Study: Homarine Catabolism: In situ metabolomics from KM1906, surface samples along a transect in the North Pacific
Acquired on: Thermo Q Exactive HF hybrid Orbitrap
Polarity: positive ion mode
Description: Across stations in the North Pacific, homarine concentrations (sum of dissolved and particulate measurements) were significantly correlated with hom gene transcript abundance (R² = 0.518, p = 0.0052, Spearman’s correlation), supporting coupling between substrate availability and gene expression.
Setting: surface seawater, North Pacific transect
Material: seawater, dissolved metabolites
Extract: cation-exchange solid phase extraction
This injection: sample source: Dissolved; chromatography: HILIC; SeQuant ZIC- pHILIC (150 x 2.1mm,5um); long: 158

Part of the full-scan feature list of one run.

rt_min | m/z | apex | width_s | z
13.37 | 133.134 | 1.5e4 | 54 | -
13.39 | 473.897 | 2.4e4 | 82 | -
13.39 | 244.947 | 2.2e4 | 22 | -
13.39 | 268.947 | 1.9e4 | 9 | -
13.39 | 518.902 | 1.6e4 | 67 | -
13.39 | 560.814 | 1.5e4 | 10 | -
13.39 | 235.081 | 1.5e4 | 18 | -
13.39 | 227.201 | 1.5e4 | 29 | -
13.39 | 93.070 | 1.5e4 | 103 | -
13.39 | 109.065 | 1.4e4 | 9 | -
13.40 | 222.964 | 4.0e4 | 23 | -
13.40 | 218.009 | 2.7e4 | 15 | -
13.40 | 321.914 | 2.4e4 | 52 | -
13.40 | 127.112 | 2.1e4 | 19 | -
13.40 | 329.280 | 1.6e4 | 66 | -
13.40 | 112.095 | 1.6e4 | 28 | -
13.40 | 314.886 | 1.6e4 | 22 | -
13.40 | 136.076 | 1.5e4 | 24 | -
13.42 | 200.983 | 5.2e4 | 23 | -
13.42 | 422.870 | 4.9e4 | 61 | -
13.42 | 476.891 | 2.4e4 | 81 | -
13.42 | 185.117 | 1.9e4 | 21 | -
13.42 | 124.041 | 1.8e4 | 14 | -
13.42 | 393.958 | 1.8e4 | 40 | -
13.42 | 373.950 | 1.5e4 | 24 | -
13.42 | 197.154 | 1.4e4 | 7 | -
13.47 | 399.891 | 6.3e4 | 66 | -
13.47 | 363.002 | 1.5e4 | 13 | -
13.50 | 381.880 | 1.9e4 | 71 | -
13.50 | 356.280 | 1.9e4 | 87 | -
13.50 | 186.953 | 1.5e4 | 19 | -
13.51 | 457.880 | 2.9e4 | 83 | -
13.51 | 582.839 | 2.1e4 | 45 | -
13.51 | 261.144 | 1.8e4 | 28 | -
13.51 | 256.165 | 1.5e4 | 50 | -
13.53 | 316.955 | 2.0e4 | 22 | -
13.53 | 360.181 | 1.7e4 | 58 | -
13.53 | 241.003 | 1.5e4 | 8 | -
13.54 | 382.877 | 6.4e4 | 70 | 1
13.54 | 397.916 | 4.3e4 | 86 | -
13.54 | 124.042 | 1.8e4 | 14 | -
13.54 | 596.879 | 1.7e4 | 43 | -
13.56 | 482.837 | 2.5e4 | 56 | -
13.56 | 416.862 | 2.2e4 | 60 | -
13.56 | 502.881 | 2.0e4 | 59 | -
13.56 | 435.951 | 1.8e4 | 72 | -
13.58 | 552.871 | 3.7e4 | 63 | -
13.58 | 479.864 | 3.1e4 | 70 | -
13.58 | 166.065 | 1.8e4 | 61 | -
13.58 | 358.201 | 1.7e4 | 42 | -
13.58 | 522.873 | 1.7e4 | 27 | -
13.58 | 147.080 | 1.5e4 | 12 | -
13.59 | 364.867 | 1.5e4 | 35 | -
13.61 | 136.950 | 3.2e4 | 84 | -
13.61 | 547.916 | 2.0e4 | 48 | -
13.61 | 574.853 | 1.5e4 | 26 | -
13.61 | 678.827 | 1.5e4 | 20 | -
13.62 | 401.887 | 6.9e4 | 86 | -
13.62 | 398.913 | 2.6e4 | 45 | -
13.62 | 578.868 | 1.8e4 | 61 | -
13.62 | 620.781 | 1.7e4 | 17 | -
13.62 | 660.817 | 1.6e4 | 9 | -
13.62 | 375.038 | 1.5e4 | 17 | -
13.64 | 304.900 | 3.4e4 | 65 | -
13.64 | 392.960 | 2.9e4 | 52 | -
13.64 | 504.862 | 1.6e4 | 20 | -
13.64 | 235.081 | 1.6e4 | 8 | -
13.64 | 101.079 | 1.5e4 | 14 | -
13.65 | 323.910 | 2.0e4 | 35 | -
13.65 | 440.906 | 1.9e4 | 47 | -
13.65 | 460.855 | 1.9e4 | 17 | -
13.65 | 174.113 | 1.5e4 | 42 | -
13.72 | 212.212 | 1.5e4 | 43 | -
13.73 | 469.939 | 6.0e4 | 87 | -
13.73 | 468.942 | 1.7e4 | 24 | -
13.73 | 462.147 | 1.6e4 | 10 | -
13.76 | 185.154 | 1.5e4 | 52 | -
13.76 | 436.343 | 1.4e4 | 25 | -
13.78 | 344.892 | 1.9e4 | 80 | -
13.79 | 149.117 | 1.6e4 | 45 | -
13.81 | 141.114 | 4.3e4 | 289 | -
13.81 | 70.041 | 2.6e4 | 17 | -
13.81 | 86.097 | 2.6e4 | 21 | -
13.81 | 414.930 | 2.3e4 | 14 | -
13.81 | 340.348 | 1.8e4 | 55 | -
13.81 | 84.045 | 1.7e4 | 46 | -
13.81 | 315.301 | 1.6e4 | 19 | -
13.81 | 215.164 | 1.5e4 | 23 | -
13.81 | 134.097 | 1.5e4 | 7 | -
13.83 | 96.045 | 7.7e4 | 21 | -
13.83 | 96.056 | 6.7e4 | 12 | -
13.83 | 85.051 | 6.6e4 | 7 | -
13.83 | 69.045 | 6.0e4 | 14 | -
13.83 | 120.056 | 5.0e4 | 13 | -
13.83 | 110.072 | 4.8e4 | 24 | -
13.83 | 524.904 | 4.6e4 | 18 | -
13.83 | 159.022 | 4.3e4 | 7 | -
13.83 | 270.041 | 4.1e4 | 15 | -
13.83 | 309.973 | 4.1e4 | 16 | -
13.83 | 123.056 | 4.1e4 | 10 | -
13.83 | 465.985 | 3.2e4 | 12 | -
13.83 | 113.046 | 3.0e4 | 18 | -
13.83 | 107.061 | 2.9e4 | 13 | -
13.83 | 364.935 | 2.7e4 | 20 | -
13.83 | 144.081 | 2.5e4 | 21 | -
13.83 | 121.051 | 2.1e4 | 6 | -
13.83 | 135.067 | 2.0e4 | 21 | -
13.83 | 105.070 | 1.7e4 | 38 | -
13.83 | 124.040 | 1.7e4 | 25 | -
13.83 | 139.050 | 1.6e4 | 13 | -
13.84 | 97.051 | 2.6e4 | 16 | -
13.84 | 362.993 | 2.1e4 | 17 | -
13.84 | 261.144 | 2.0e4 | 30 | -
13.84 | 109.076 | 1.8e4 | 79 | -
13.84 | 126.078 | 1.6e4 | 11 | -
13.84 | 228.105 | 1.6e4 | 13 | -
13.84 | 108.056 | 1.6e4 | 19 | -
13.84 | 442.913 | 1.5e4 | 10 | -
13.84 | 140.126 | 1.5e4 | 32 | -
13.86 | 288.995 | 3.2e4 | 12 | -
13.86 | 642.874 | 2.5e4 | 19 | -
13.86 | 251.985 | 2.1e4 | 220 | -
13.86 | 420.930 | 2.0e4 | 16 | -
13.86 | 152.128 | 1.9e4 | 106 | -
13.86 | 124.041 | 1.8e4 | 23 | -
13.86 | 129.091 | 1.6e4 | 62 | -
13.86 | 216.160 | 1.6e4 | 33 | -
13.87 | 105.074 | 4.8e4 | 29 | -
13.87 | 313.984 | 2.8e4 | 51 | -
13.87 | 110.060 | 2.1e4 | 261 | -
13.87 | 89.060 | 1.8e4 | 22 | -
13.87 | 96.053 | 1.6e4 | 34 | -
13.87 | 444.003 | 1.6e4 | 8 | -
13.87 | 288.290 | 1.5e4 | 22 | -
13.87 | 348.050 | 1.5e4 | 7 | -
13.87 | 525.905 | 1.5e4 | 13 | -
13.89 | 542.915 | 4.4e4 | 16 | -
13.89 | 262.939 | 2.8e4 | 16 | -
13.89 | 387.939 | 2.8e4 | 17 | -
13.89 | 319.107 | 2.0e4 | 13 | -
13.89 | 246.004 | 1.9e4 | 15 | -
13.89 | 84.081 | 1.9e4 | 33 | -
13.89 | 68.050 | 1.8e4 | 10 | -
13.89 | 329.018 | 1.8e4 | 16 | -
13.89 | 120.081 | 1.8e4 | 21 | -
13.90 | 318.939 | 5.0e4 | 29 | -
13.90 | 308.939 | 4.1e4 | 19 | -
13.90 | 602.881 | 3.8e4 | 18 | 1
13.90 | 456.883 | 3.4e4 | 52 | -
13.90 | 321.967 | 3.3e4 | 16 | -
13.90 | 71.050 | 2.1e4 | 132 | -
13.90 | 125.082 | 2.0e4 | 38 | -
13.90 | 451.928 | 1.7e4 | 23 | -
13.90 | 323.001 | 1.7e4 | 9 | -
13.90 | 150.091 | 1.6e4 | 19 | -
13.90 | 123.081 | 1.6e4 | 22 | -
13.90 | 213.077 | 1.5e4 | 21 | -
13.90 | 112.095 | 1.5e4 | 14 | -
13.92 | 364.028 | 5.2e4 | 16 | -
13.92 | 448.959 | 2.4e4 | 13 | -
13.92 | 186.149 | 1.7e4 | 13 | -
13.93 | 286.957 | 4.7e4 | 16 | -
13.95 | 136.076 | 1.7e4 | 101 | -
13.95 | 210.196 | 1.5e4 | 56 | -
13.95 | 130.061 | 1.5e4 | 23 | -
13.97 | 390.964 | 2.9e4 | 77 | -
13.97 | 295.973 | 1.8e4 | 15 | -
13.97 | 75.094 | 1.8e4 | 40 | -
13.98 | 102.128 | 5.9e4 | 111 | -
14.00 | 362.929 | 2.0e4 | 52 | -
14.00 | 66.035 | 1.7e4 | 50 | -
14.00 | 182.027 | 1.6e4 | 28 | -
14.00 | 252.144 | 1.5e4 | 11 | -
14.01 | 164.930 | 2.2e4 | 19 | -
14.01 | 275.143 | 1.6e4 | 16 | -
14.03 | 108.045 | 1.5e4 | 22 | -
14.04 | 220.925 | 3.4e4 | 66 | -
14.04 | 170.154 | 1.8e4 | 25 | -
14.04 | 193.095 | 1.6e4 | 10 | -
14.06 | 77.039 | 4.0e4 | 51 | -
14.06 | 315.921 | 2.1e4 | 18 | -
14.06 | 244.933 | 1.9e4 | 53 | -
14.06 | 174.113 | 1.8e4 | 118 | -
14.06 | 357.974 | 1.6e4 | 11 | -
14.06 | 230.916 | 1.4e4 | 9 | -
14.07 | 369.135 | 2.4e4 | 52 | -
14.07 | 500.891 | 2.0e4 | 28 | -
14.07 | 314.147 | 1.8e4 | 59 | -
14.07 | 73.065 | 1.7e4 | 181 | -
14.07 | 274.910 | 1.6e4 | 14 | -
14.07 | 215.164 | 1.5e4 | 24 | -
14.07 | 333.056 | 1.4e4 | 12 | -
14.07 | 582.839 | 1.4e4 | 11 | -
14.09 | 142.948 | 3.8e4 | 49 | -
14.09 | 111.081 | 2.2e4 | 150 | -
14.09 | 334.090 | 1.9e4 | 106 | -
14.09 | 440.906 | 1.8e4 | 18 | -
14.09 | 476.892 | 1.6e4 | 12 | -
14.09 | 502.881 | 1.6e4 | 9 | -
14.09 | 147.080 | 1.5e4 | 37 | -
14.09 | 574.853 | 1.5e4 | 8 | -
14.09 | 232.985 | 1.4e4 | 10 | -
14.11 | 357.099 | 2.0e4 | 12 | -
14.11 | 358.202 | 1.8e4 | 8 | -
14.11 | 175.054 | 1.7e4 | 25 | -
14.11 | 119.086 | 1.5e4 | 11 | -
14.12 | 323.910 | 1.7e4 | 11 | -
14.12 | 156.077 | 1.6e4 | 10 | -
14.12 | 274.894 | 1.5e4 | 18 | -
14.14 | 156.949 | 4.5e4 | 11 | -
14.15 | 134.967 | 4.9e4 | 12 | -
14.15 | 196.941 | 1.5e4 | 12 | -
14.17 | 249.185 | 1.6e4 | 47 | -
14.18 | 576.833 | 2.1e4 | 10 | -
14.18 | 338.885 | 1.9e4 | 11 | -
14.18 | 223.945 | 1.6e4 | 7 | -
14.18 | 360.868 | 1.5e4 | 7 | -
14.18 | 205.947 | 1.5e4 | 7 | -
14.20 | 204.913 | 5.9e4 | 8 | -
14.20 | 498.855 | 4.8e4 | 10 | -
14.20 | 420.878 | 4.3e4 | 11 | -
14.20 | 224.979 | 2.2e4 | 12 | -
14.20 | 500.852 | 1.6e4 | 6 | -
14.20 | 156.991 | 1.5e4 | 26 | -
14.22 | 180.894 | 3.2e4 | 9 | -
14.22 | 618.804 | 2.5e4 | 8 | -
14.22 | 354.051 | 2.3e4 | 34 | -
14.22 | 520.838 | 2.2e4 | 7 | -
14.22 | 199.930 | 2.0e4 | 12 | -
14.22 | 493.900 | 1.8e4 | 9 | -
14.22 | 276.898 | 1.7e4 | 7 | -
14.22 | 315.301 | 1.5e4 | 12 | -
14.23 | 239.923 | 4.4e4 | 8 | -
14.23 | 300.928 | 3.4e4 | 13 | -
14.23 | 520.355 | 2.7e4 | 12 | -
14.23 | 342.900 | 2.7e4 | 9 | -
14.23 | 540.827 | 2.3e4 | 5 | -
14.23 | 238.888 | 2.0e4 | 9 | -
14.23 | 306.852 | 1.9e4 | 8 | -
14.23 | 166.916 | 1.9e4 | 9 | -
14.23 | 188.128 | 1.8e4 | 105 | -
14.23 | 270.885 | 1.8e4 | 7 | -
14.23 | 442.860 | 1.7e4 | 10 | -
14.23 | 127.112 | 1.7e4 | 20 | -
14.25 | 284.870 | 7.4e4 | 7 | -
14.25 | 240.956 | 6.0e4 | 11 | -
14.25 | 354.026 | 1.8e4 | 8 | -
14.25 | 295.973 | 1.7e4 | 12 | -
14.26 | 340.865 | 4.8e4 | 11 | -
14.26 | 378.905 | 4.3e4 | 36 | -
14.26 | 184.949 | 3.3e4 | 9 | -
14.26 | 158.913 | 3.0e4 | 12 | -
14.26 | 144.934 | 2.7e4 | 17 | -
14.26 | 460.815 | 2.6e4 | 7 | -
14.26 | 319.880 | 2.5e4 | 7 | -
14.26 | 404.819 | 2.2e4 | 7 | -
14.26 | 256.165 | 1.7e4 | 29 | -
14.28 | 338.924 | 3.9e4 | 8 | -
14.28 | 297.897 | 3.2e4 | 10 | -
14.28 | 405.913 | 2.6e4 | 9 | -
14.28 | 417.847 | 2.5e4 | 8 | -
14.28 | 502.787 | 2.1e4 | 8 | -
14.28 | 303.915 | 1.9e4 | 8 | -
14.28 | 101.079 | 1.7e4 | 51 | -
14.29 | 166.015 | 5.1e4 | 14 | -
14.29 | 278.862 | 3.8e4 | 9 | -
14.29 | 612.826 | 2.9e4 | 8 | -
14.29 | 497.832 | 2.5e4 | 6 | -
14.29 | 335.910 | 2.1e4 | 21 | -
14.29 | 375.930 | 1.9e4 | 21 | -
14.29 | 380.885 | 1.7e4 | 15 | -
14.31 | 377.882 | 4.6e4 | 8 | -
14.31 | 607.870 | 3.9e4 | 8 | -
14.31 | 492.876 | 3.3e4 | 20 | -
14.31 | 371.865 | 2.1e4 | 8 | -
14.31 | 124.042 | 1.6e4 | 7 | -
14.31 | 727.819 | 1.5e4 | 15 | -
14.32 | 251.991 | 6.4e4 | 128 | -
14.32 | 240.906 | 6.1e4 | 24 | -
14.32 | 450.904 | 2.4e4 | 10 | -
14.32 | 236.985 | 2.0e4 | 26 | -
14.32 | 215.961 | 1.5e4 | 19 | -
14.34 | 487.921 | 5.7e4 | 17 | -
14.34 | 601.853 | 2.6e4 | 16 | -
14.34 | 281.008 | 2.1e4 | 18 | -
14.34 | 680.892 | 2.0e4 | 13 | -
14.34 | 116.082 | 1.7e4 | 57 | -
14.36 | 716.847 | 1.9e4 | 14 | -
14.36 | 325.999 | 1.8e4 | 13 | -
14.37 | 366.910 | 3.4e4 | 17 | -
14.37 | 407.936 | 1.6e4 | 17 | -
14.39 | 139.075 | 1.5e4 | 22 | -
14.39 | 153.957 | 1.4e4 | 15 | -
14.40 | 595.000 | 2.5e4 | 10 | -
14.40 | 97.017 | 1.4e4 | 30 | -
14.42 | 230.995 | 7.4e4 | 14 | -
14.42 | 223.977 | 5.8e4 | 281 | -
14.42 | 827.947 | 3.9e4 | 10 | -
14.42 | 250.018 | 2.7e4 | 14 | -
14.42 | 135.024 | 2.2e4 | 16 | -
14.42 | 484.961 | 1.9e4 | 12 | -
14.42 | 109.065 | 1.8e4 | 25 | -
14.42 | 127.112 | 1.6e4 | 14 | -
14.42 | 198.934 | 1.5e4 | 18 | -
14.42 | 229.199 | 1.5e4 | 96 | -
14.42 | 210.196 | 1.5e4 | 24 | -
14.43 | 161.059 | 2.2e4 | 17 | -
14.43 | 234.134 | 1.8e4 | 160 | -
14.45 | 707.998 | 5.5e4 | 10 | -
14.45 | 714.950 | 2.3e4 | 12 | -
14.45 | 822.991 | 2.3e4 | 10 | -
14.45 | 596.897 | 2.1e4 | 13 | -
14.45 | 675.936 | 2.0e4 | 12 | -
14.45 | 709.995 | 2.0e4 | 8 | -
14.45 | 440.993 | 1.8e4 | 12 | -
14.45 | 480.006 | 1.7e4 | 10 | -
14.47 | 717.908 | 4.7e4 | 16 | -
14.47 | 481.904 | 3.8e4 | 15 | -
14.47 | 599.956 | 2.9e4 | 12 | -
14.47 | 254.973 | 2.4e4 | 17 | -
14.47 | 604.911 | 1.7e4 | 14 | -
14.47 | 670.982 | 1.6e4 | 9 | -
14.48 | 602.914 | 7.1e4 | 17 | -
14.48 | 712.953 | 6.8e4 | 12 | -
14.48 | 235.951 | 6.6e4 | 21 | -
14.48 | 722.863 | 2.7e4 | 16 | -
14.48 | 333.969 | 2.2e4 | 22 | -
14.48 | 295.917 | 2.2e4 | 8 | -
14.48 | 711.892 | 1.9e4 | 14 | -
14.48 | 176.962 | 1.8e4 | 29 | -
14.50 | 211.005 | 2.5e4 | 16 | -
14.50 | 445.949 | 2.3e4 | 17 | -
14.50 | 139.979 | 1.7e4 | 17 | -
14.50 | 202.180 | 1.7e4 | 148 | -
14.50 | 832.902 | 1.7e4 | 13 | -
14.50 | 241.003 | 1.6e4 | 87 | -
14.50 | 139.050 | 1.6e4 | 43 | -
14.50 | 719.905 | 1.5e4 | 15 | -
14.51 | 372.926 | 7.0e4 | 19 | -
14.51 | 179.010 | 4.6e4 | 21 | -
14.51 | 486.859 | 2.8e4 | 18 | -
14.51 | 330.954 | 1.9e4 | 20 | -
14.53 | 412.891 | 2.7e4 | 10 | -
14.53 | 195.122 | 1.7e4 | 29 | -
14.55 | 218.975 | 4.7e4 | 29 | -
14.55 | 292.942 | 4.3e4 | 22 | -
14.55 | 402.867 | 1.7e4 | 25 | -
14.55 | 462.147 | 1.6e4 | 12 | -
14.55 | 259.929 | 1.6e4 | 21 | -
14.55 | 233.123 | 1.5e4 | 6 | -
14.56 | 417.847 | 2.5e4 | 7 | -
14.56 | 244.024 | 2.3e4 | 29 | -
14.56 | 502.787 | 1.5e4 | 4 | -
14.58 | 285.964 | 5.6e4 | 12 | -
14.58 | 278.862 | 4.5e4 | 10 | -
14.58 | 264.884 | 3.8e4 | 9 | -
14.58 | 404.819 | 2.2e4 | 5 | -
14.58 | 613.849 | 1.9e4 | 4 | -
14.58 | 460.815 | 1.8e4 | 7 | -
14.58 | 261.943 | 1.8e4 | 27 | -
14.58 | 202.997 | 1.5e4 | 28 | -
14.58 | 276.976 | 1.5e4 | 9 | -
14.59 | 284.870 | 5.4e4 | 8 | -
14.59 | 239.923 | 3.9e4 | 11 | -
14.59 | 373.950 | 3.0e4 | 14 | -
14.59 | 319.880 | 2.4e4 | 7 | -
14.59 | 166.916 | 2.4e4 | 10 | -
14.59 | 618.804 | 2.4e4 | 5 | -
14.59 | 224.979 | 2.3e4 | 9 | -
14.59 | 576.833 | 2.3e4 | 7 | -
14.59 | 306.852 | 2.2e4 | 6 | -
14.59 | 272.143 | 1.7e4 | 30 | -
14.59 | 288.289 | 1.6e4 | 11 | -
14.59 | 354.027 | 1.5e4 | 13 | -
14.59 | 169.086 | 1.4e4 | 41 | -
14.61 | 85.051 | 5.9e4 | 10 | -
14.61 | 96.056 | 5.0e4 | 16 | -
14.61 | 120.056 | 4.4e4 | 14 | -
14.61 | 378.906 | 4.4e4 | 16 | -
14.61 | 342.901 | 3.8e4 | 8 | -
14.61 | 180.895 | 3.0e4 | 13 | -
14.61 | 97.051 | 2.3e4 | 9 | -
14.61 | 84.045 | 2.2e4 | 10 | -
14.61 | 106.066 | 2.1e4 | 15 | -
14.61 | 156.102 | 1.7e4 | 27 | -
14.61 | 135.067 | 1.6e4 | 35 | -
14.63 | 204.913 | 5.5e4 | 11 | -
14.63 | 69.045 | 3.8e4 | 11 | -
14.63 | 107.061 | 2.1e4 | 11 | -
14.63 | 140.107 | 1.6e4 | 28 | -
14.63 | 119.086 | 1.5e4 | 21 | -
14.64 | 240.956 | 5.3e4 | 10 | -
14.64 | 420.878 | 4.3e4 | 9 | -
14.64 | 520.838 | 1.9e4 | 11 | -
14.64 | 157.074 | 1.8e4 | 11 | -
14.64 | 153.077 | 1.7e4 | 127 | -
14.64 | 238.889 | 1.7e4 | 8 | -
14.66 | 498.855 | 4.6e4 | 11 | -
14.66 | 159.022 | 3.2e4 | 11 | -
14.66 | 313.996 | 3.1e4 | 46 | -
